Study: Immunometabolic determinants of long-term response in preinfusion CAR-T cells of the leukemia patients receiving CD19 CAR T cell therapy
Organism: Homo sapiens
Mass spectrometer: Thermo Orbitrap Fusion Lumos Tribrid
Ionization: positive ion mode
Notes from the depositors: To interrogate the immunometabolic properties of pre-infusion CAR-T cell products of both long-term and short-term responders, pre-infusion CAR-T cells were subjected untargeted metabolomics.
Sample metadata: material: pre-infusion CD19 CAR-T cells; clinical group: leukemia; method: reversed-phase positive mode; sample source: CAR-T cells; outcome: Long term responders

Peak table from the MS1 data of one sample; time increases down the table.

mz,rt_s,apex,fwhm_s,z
111.0915,699,1.4e6,8,-
138.1024,699,9.6e5,9,-
879.7413,699,4.2e5,3,1
881.7560,699,3.8e5,3,-
1073.3082,699,3.1e5,14,-
139.0977,699,3.1e5,5,-
140.1181,699,2.9e5,5,-
219.1354,699,2.8e5,4,-
928.4254,699,2.8e5,16,-
857.4064,699,1.7e5,11,-
928.2667,699,1.6e5,17,-
311.1266,700,6.0e5,5,1
854.4067,700,5.4e5,15,1
780.3880,700,5.3e5,17,1
593.4426,700,5.0e5,4,2
895.7354,700,3.9e5,8,-
483.4055,700,2.8e5,3,-
1146.3261,700,2.6e5,9,-
943.7932,700,2.4e5,5,1
1149.3247,700,2.2e5,9,-
871.7361,700,1.9e5,8,-
1076.3047,700,1.7e5,10,-
130.1589,701,7.1e5,16,-
606.4690,701,4.6e5,7,-
113.0708,702,1.4e6,4,1
140.0817,702,1.2e6,7,-
571.4297,702,5.1e5,4,2
856.4058,702,4.1e5,5,-
606.9706,702,3.3e5,7,-
1147.3269,702,2.9e5,12,-
780.5946,702,2.7e5,11,-
782.3878,702,2.6e5,11,1
882.7618,702,2.4e5,23,-
1150.3231,702,1.9e5,9,-
931.4249,702,1.7e5,8,-
587.5486,702,1.7e5,9,-
178.2834,703,3.9e5,3,-
549.4166,704,4.9e5,4,2
124.0522,704,3.8e5,2,-
781.0959,704,2.3e5,11,-
